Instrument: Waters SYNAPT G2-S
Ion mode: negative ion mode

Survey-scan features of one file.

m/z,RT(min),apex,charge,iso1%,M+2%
687.290,7.81,7.1e4,1,29,20
553.134,7.81,4.0e4,1,26,-
363.075,7.81,3.6e4,1,17,-
547.147,7.83,7.3e5,1,24,6
392.048,7.83,4.4e5,1,13,9
347.187,7.83,2.2e5,1,18,-
354.138,7.83,6.7e4,1,18,-
144.045,7.83,5.4e4,-,-,-
212.002,7.83,4.6e4,1,10,-
289.039,7.83,3.5e4,1,13,-
485.167,7.84,1.7e5,1,21,6
407.066,7.86,6.7e5,1,14,6
216.124,7.86,1.5e5,1,10,-
345.156,7.86,1.1e5,1,16,-
429.048,7.86,8.7e4,1,14,6
493.209,7.86,5.2e4,1,24,-
231.033,7.86,4.0e4,-,-,-
253.017,7.88,6.4e5,1,10,4
465.178,7.88,8.0e4,1,23,-
393.086,7.88,7.1e4,1,16,12
523.220,7.90,8.4e5,1,26,-
517.173,7.90,2.1e5,1,25,-
703.370,7.90,1.4e5,1,35,7
471.098,7.90,8.3e4,1,19,8
914.489,7.90,3.3e4,1,48,-
489.141,7.91,8.3e4,1,23,-
461.205,7.91,7.2e4,1,23,10
259.028,7.91,5.2e4,1,11,-
186.113,7.93,3.2e4,-,-,-
187.097,7.95,1.3e5,-,-,-
425.182,7.95,7.1e4,1,24,-
235.064,7.95,4.8e4,-,-,-
555.149,7.95,4.1e4,-,-,-
533.168,7.96,1.3e6,1,26,5
291.091,7.96,5.0e5,1,11,4
611.236,7.96,1.5e5,1,28,-
521.204,7.96,6.9e4,1,30,-
195.113,7.96,3.6e4,-,-,-
447.131,7.98,3.9e5,1,20,4
237.124,7.98,2.3e5,1,12,2
455.102,7.98,1.8e5,1,19,7
248.989,7.98,3.8e4,-,-,-
527.251,8.00,2.7e5,1,24,7
503.157,8.00,8.6e4,1,25,-
455.193,8.00,6.6e4,1,24,-
269.139,8.00,5.1e4,-,-,-
603.267,8.00,4.9e4,1,28,-
365.197,8.00,3.4e4,1,22,-
279.135,8.02,5.5e5,1,13,2
507.225,8.02,5.1e5,1,25,-
439.161,8.02,1.0e5,1,21,-
469.208,8.02,9.1e4,1,23,-
558.210,8.02,5.4e4,-,-,-
331.191,8.02,4.1e4,1,21,-
363.181,8.02,4.0e4,1,24,-
225.149,8.02,4.0e4,1,14,-
307.133,8.02,3.5e4,-,-,-
505.172,8.03,4.8e4,1,30,-
473.146,8.05,1.6e6,1,23,4
345.171,8.07,6.3e5,1,18,-
349.203,8.07,6.2e4,-,-,-
467.193,8.07,4.0e4,1,27,-
671.294,8.08,4.2e5,1,31,25
347.186,8.08,1.3e5,1,18,-
1167.321,8.08,6.6e4,1,61,-
1167.259,8.08,6.0e4,1,89,-
1167.446,8.08,5.7e4,1,59,-
1167.196,8.08,5.6e4,1,80,-
1167.383,8.08,5.3e4,1,79,-
1098.596,8.08,5.0e4,1,64,-
1098.653,8.08,4.5e4,1,71,-
1098.714,8.08,4.5e4,1,58,-
1098.536,8.08,4.4e4,1,76,-
1167.132,8.08,4.4e4,1,91,-
1098.476,8.08,4.3e4,1,79,-
1037.452,8.08,3.9e4,1,58,-
1098.418,8.08,3.8e4,1,97,-
1167.070,8.08,3.7e4,2,84,-
304.082,8.08,3.5e4,1,15,-
1037.563,8.08,3.4e4,1,52,-
1098.359,8.08,3.2e4,1,95,-
491.193,8.10,1.3e5,1,24,-
186.113,8.10,1.0e5,-,-,-
1098.771,8.10,4.2e4,1,43,-
1037.396,8.10,3.2e4,1,73,-
519.190,8.15,1.2e6,1,25,-
523.221,8.15,6.1e5,1,25,-
445.210,8.15,9.6e4,1,22,-
453.179,8.15,9.0e4,1,22,-
264.074,8.15,6.8e4,1,14,-
343.156,8.15,6.1e4,-,-,-
236.093,8.15,5.1e4,1,15,-
525.237,8.16,6.2e5,1,24,-
511.258,8.16,1.8e5,1,25,-
497.278,8.16,1.1e5,1,24,5
456.160,8.18,1.8e5,1,17,5
493.211,8.18,1.4e5,1,25,-
531.157,8.18,7.7e4,1,25,-
513.272,8.18,6.8e4,1,27,-
235.065,8.18,3.6e4,1,10,-
333.172,8.20,1.5e5,1,17,-
712.324,8.20,6.6e4,1,38,-
339.110,8.20,4.9e4,1,17,-
327.110,8.22,3.8e5,1,13,3
404.083,8.22,1.7e5,1,19,6
611.112,8.22,9.0e4,1,26,15
419.137,8.22,4.7e4,1,23,-
687.292,8.23,5.0e5,1,30,8
673.313,8.23,3.1e5,1,31,8
389.126,8.23,1.0e5,1,19,-
409.146,8.23,1.0e5,1,21,-
459.169,8.23,9.6e4,1,25,-
714.339,8.23,5.8e4,1,34,-
422.141,8.23,3.5e4,-,-,-
505.211,8.25,4.2e5,1,24,-
553.214,8.25,1.1e5,1,27,-
441.215,8.25,8.4e4,1,23,-
437.057,8.25,4.1e4,1,22,-
455.195,8.27,3.3e5,1,20,6
539.253,8.27,2.6e5,1,25,6
671.297,8.27,1.7e5,1,31,-
279.161,8.27,1.2e5,1,16,-
529.225,8.27,9.7e4,1,25,35
201.113,8.27,6.5e4,-,-,-
473.150,8.27,5.1e4,-,-,-
435.078,8.28,1.2e6,1,19,7
553.106,8.28,9.7e5,1,23,8
451.200,8.28,6.5e5,1,21,4
198.114,8.28,6.8e4,1,10,-
275.166,8.28,6.2e4,-,-,-
387.204,8.28,4.5e4,1,20,-
401.220,8.28,3.4e4,-,-,-
447.132,8.30,1.6e5,1,20,-
492.238,8.30,5.6e4,-,-,-
493.246,8.30,5.1e4,-,-,-
449.184,8.30,4.7e4,1,25,-
392.050,8.32,3.4e5,1,15,9
381.103,8.32,6.4e4,1,19,-
1159.508,8.32,4.6e4,1,62,-
1161.524,8.34,2.8e5,1,58,27
491.231,8.34,8.7e4,-,-,-
415.199,8.34,7.3e4,1,21,-
689.263,8.34,6.8e4,1,33,39
627.178,8.34,6.2e4,1,28,12
751.256,8.34,5.6e4,1,35,-
347.188,8.35,2.1e6,1,19,-
331.193,8.35,1.0e6,1,17,3
1037.447,8.35,4.3e5,1,52,17
297.117,8.35,5.3e4,1,16,-
877.407,8.35,3.9e4,1,52,-
287.108,8.35,3.6e4,1,14,-
507.227,8.37,1.1e7,1,25,6
407.067,8.39,1.8e6,1,14,6
1167.571,8.39,8.2e5,1,59,21
291.092,8.39,4.8e5,1,11,3
231.034,8.39,1.2e5,1,9,-
660.347,8.39,1.2e5,1,33,10
757.303,8.39,1.0e5,1,32,12
327.110,8.39,5.8e4,-,-,-
497.279,8.40,3.3e5,1,26,5
667.266,8.40,2.3e5,1,31,-
695.310,8.40,2.3e5,1,29,31
507.321,8.40,1.2e5,-,-,-
429.050,8.40,6.4e4,1,15,-
694.311,8.40,5.0e4,-,-,-
354.140,8.40,4.9e4,1,24,-
351.219,8.42,1.7e5,1,19,-
293.152,8.42,7.5e4,-,-,-
427.199,8.42,5.8e4,-,-,-
200.129,8.42,5.4e4,-,-,-
569.210,8.42,4.3e4,1,31,-
534.274,8.44,1.7e5,1,27,-
415.199,8.44,1.3e5,1,20,-
512.261,8.44,1.1e5,-,-,-
319.141,8.44,8.5e4,-,-,-
407.134,8.44,5.2e4,1,21,11
714.339,8.44,3.8e4,1,38,-
673.313,8.47,6.1e5,1,30,7
493.248,8.47,4.1e5,1,24,-
491.196,8.47,2.1e5,1,34,-
449.184,8.47,1.4e5,1,21,-
495.262,8.47,1.2e5,1,24,-
693.292,8.47,1.0e5,-,-,-
249.081,8.47,1.0e5,1,10,-
691.279,8.47,7.5e4,1,30,-
286.167,8.47,3.9e4,-,-,-
755.288,8.47,3.2e4,1,30,-
261.045,8.48,6.9e5,1,9,4
655.302,8.48,2.1e5,1,31,9
325.040,8.48,1.6e5,1,14,6
345.172,8.48,1.2e5,1,19,-
247.101,8.48,4.4e4,1,14,-
447.169,8.48,3.6e4,1,23,-
343.142,8.48,3.3e4,1,16,-
491.231,8.48,3.1e4,-,-,-
347.188,8.50,1.1e6,1,18,-
334.168,8.50,7.5e4,-,-,-
425.184,8.50,6.4e4,1,44,-
242.141,8.50,5.8e4,-,-,-
712.324,8.50,5.2e4,1,43,-
387.168,8.50,3.8e4,-,-,-
421.062,8.50,3.5e4,1,21,-
325.131,8.52,5.9e4,1,16,-
304.124,8.52,4.3e4,1,15,-
571.226,8.52,4.2e4,1,31,-
671.298,8.54,5.6e5,1,31,-
349.203,8.54,3.2e5,1,17,-
247.029,8.54,2.0e5,1,9,5
653.287,8.54,1.9e5,1,31,-
523.222,8.54,9.7e4,-,-,-
203.129,8.54,4.7e4,-,-,-
669.282,8.55,1.6e5,1,30,-
329.163,8.55,1.4e5,1,15,-
254.086,8.55,5.5e4,-,-,-
291.001,8.55,5.3e4,1,12,-
395.083,8.55,3.2e4,1,19,-
332.119,8.57,1.1e5,1,15,-
361.204,8.57,9.2e4,1,20,-
479.195,8.57,4.9e4,1,26,-
501.180,8.57,4.4e4,1,28,-
317.177,8.57,4.0e4,1,20,-
509.243,8.59,1.6e6,1,26,-
220.099,8.59,4.4e5,1,11,-
382.172,8.59,8.0e4,1,21,-
333.209,8.59,7.2e4,1,17,-
1041.478,8.59,5.5e4,1,51,-
293.177,8.59,4.8e4,1,20,-
176.108,8.59,4.5e4,-,-,-
362.166,8.59,4.4e4,1,17,-
511.258,8.60,8.0e5,1,24,-
353.235,8.60,1.6e5,1,17,-
293.107,8.60,8.7e4,1,12,6
553.215,8.60,8.2e4,1,27,-
423.078,8.60,6.2e4,1,21,-
295.066,8.60,4.1e4,1,15,-
1043.493,8.60,3.8e4,1,45,29
251.097,8.60,3.3e4,1,12,-
297.129,8.62,4.7e5,1,13,5
250.113,8.62,4.9e4,-,-,-
324.002,8.62,4.2e4,1,18,-
415.200,8.64,1.2e5,1,22,-
217.018,8.64,7.3e4,1,9,-
198.114,8.64,5.3e4,1,11,-
331.193,8.66,2.0e5,1,18,-
356.156,8.66,2.0e5,1,17,-
505.212,8.66,7.2e4,1,26,-
223.065,8.66,7.1e4,1,8,10
305.162,8.67,1.8e6,1,13,2
509.277,8.67,3.1e4,-,-,-
339.077,8.69,6.0e4,1,13,8
321.172,8.69,5.1e4,1,20,-
547.232,8.69,4.5e4,1,32,35
349.204,8.71,5.4e5,1,18,-
523.222,8.71,1.1e5,1,26,-
260.991,8.71,9.3e4,1,9,8
477.216,8.71,5.4e4,1,28,-
551.264,8.71,3.7e4,1,30,-
405.191,8.72,7.7e4,1,38,-
329.177,8.72,5.7e4,1,20,-
315.002,8.72,4.7e4,1,13,9
575.088,8.72,3.5e4,1,27,12
481.211,8.74,1.9e5,1,22,9
393.066,8.74,4.9e4,1,20,-
503.194,8.74,3.6e4,1,24,-
200.129,8.74,3.1e4,-,-,-
413.220,8.76,5.8e4,1,21,-
297.115,8.76,5.4e4,1,32,-
319.051,8.76,4.7e4,1,15,9
495.227,8.76,4.2e4,1,28,-
343.157,8.76,4.1e4,1,26,-
497.242,8.76,3.8e4,1,27,-
495.263,8.78,1.5e5,1,24,-
489.216,8.78,1.0e5,1,27,-
553.342,8.78,5.0e4,1,33,-
513.230,8.78,3.9e4,1,29,31
244.156,8.80,1.3e5,-,-,-
523.258,8.80,8.1e4,1,27,-
285.187,8.80,7.5e4,1,20,-
491.232,8.82,1.5e6,1,25,-
1005.456,8.82,6.2e4,1,51,19
213.059,8.84,1.0e5,1,10,4
222.114,8.84,3.8e4,-,-,-
299.006,8.86,5.8e4,1,13,9
509.242,8.87,4.2e5,1,24,-
477.252,8.87,1.7e5,1,25,-
531.225,8.87,3.8e4,1,28,-
377.072,8.89,1.4e6,1,17,5
315.198,8.89,8.4e4,1,18,-
331.193,8.91,2.3e6,1,19,2
229.018,8.91,2.0e6,1,8,4
497.279,8.91,1.5e6,1,25,4
149.061,8.91,3.2e5,1,8,1
505.211,8.91,1.0e5,1,26,-
685.377,8.91,6.3e4,1,43,11
224.129,8.91,4.0e4,1,13,-
851.464,8.91,3.4e4,1,46,-
1017.551,8.91,3.3e4,1,51,-
1011.503,8.91,3.2e4,1,55,29
401.126,8.92,3.5e4,1,25,-
475.200,8.94,4.2e5,1,23,-
493.246,8.94,2.1e5,1,26,-
511.257,8.94,1.6e5,1,24,-
299.166,8.94,6.1e4,1,19,-
198.114,8.94,5.6e4,-,-,-
399.181,8.96,4.2e4,1,26,-
409.098,8.98,1.4e5,1,18,8
461.184,8.98,6.1e4,1,26,-
319.123,8.98,5.0e4,1,15,-
329.177,8.98,4.2e4,-,-,-
495.262,8.99,1.6e5,1,24,-
477.216,8.99,7.7e4,1,25,-
327.162,8.99,4.5e4,1,23,-
479.268,9.03,3.0e5,1,24,4
339.056,9.03,9.2e4,1,15,5
483.043,9.03,3.4e4,1,20,8
349.204,9.04,4.5e5,1,18,-
345.172,9.04,9.8e4,1,20,-
243.034,9.08,3.6e4,1,12,5
477.252,9.08,3.3e4,1,26,-
303.198,9.10,6.1e4,1,19,-
369.157,9.10,5.4e4,1,21,4
329.177,9.11,7.3e4,1,18,-
463.200,9.11,5.2e4,1,24,-
537.220,9.14,4.6e4,1,28,14
375.147,9.18,4.9e4,1,20,-
309.045,9.18,4.6e4,1,16,6
231.097,9.19,1.1e5,-,-,-
389.162,9.21,1.0e5,1,22,-
333.208,9.26,3.3e4,-,-,-
231.034,9.33,1.2e7,1,9,4
151.076,9.33,1.5e6,1,8,1
739.084,9.35,1.8e5,1,27,-
363.092,9.36,1.5e5,1,17,6
993.110,9.38,7.1e4,1,38,26
485.059,9.40,1.7e6,1,18,10
349.203,9.40,5.2e4,1,22,-
335.224,9.50,3.8e4,1,19,-
371.209,9.51,8.5e4,1,19,3
501.032,9.58,6.0e4,1,19,18
507.040,9.63,3.6e4,1,20,19
245.050,9.82,5.9e4,1,11,5
563.127,9.85,4.6e4,1,23,13
471.116,9.90,3.1e4,1,23,12
277.022,9.94,1.6e5,1,11,8
275.097,9.94,1.2e5,1,12,4
385.225,10.00,1.6e5,1,19,3
309.103,10.07,9.8e5,1,11,5
228.049,10.12,1.3e5,-,-,-
217.091,10.15,7.9e5,1,9,1
308.007,10.15,5.8e5,1,13,8
539.126,10.19,2.3e5,-,-,-
540.129,10.31,5.3e4,1,35,-
229.054,10.32,1.6e5,1,10,3
429.049,10.36,4.1e4,-,-,-
285.079,10.39,3.2e4,1,13,-
561.108,10.73,1.3e5,1,23,8
540.334,11.03,2.4e5,1,23,4
480.312,11.03,1.2e5,1,23,4
325.185,11.16,6.5e4,1,19,6
526.354,11.25,3.0e5,1,24,4
466.332,11.25,2.0e5,1,20,4
344.155,11.40,1.0e5,1,16,6
462.301,11.42,7.7e4,1,24,6
552.370,11.44,1.1e5,1,25,5
492.348,11.44,7.1e4,1,25,-
568.366,11.91,3.8e5,1,26,5
508.344,11.91,2.4e5,1,24,4
301.159,12.35,2.6e5,1,13,2
369.147,12.35,4.8e4,1,17,3
327.235,12.36,1.3e5,1,20,-
303.234,12.56,3.1e4,1,21,-
838.604,12.85,4.2e4,1,50,-
778.581,13.00,3.1e4,-,-,-
281.122,13.19,4.7e4,1,16,-
339.201,13.46,3.5e4,-,-,-
311.170,14.05,4.0e4,1,19,3
561.108,14.12,1.4e5,1,22,9
539.126,14.22,4.4e5,1,23,8
469.083,14.23,4.4e4,1,21,9
407.067,14.25,1.1e5,1,15,7
197.808,14.34,1.5e5,1,1,42
195.811,14.34,1.1e5,1,1,-
160.842,14.34,3.3e4,-,-,-
309.102,14.40,9.5e4,1,13,5
429.049,14.40,4.8e4,1,17,8
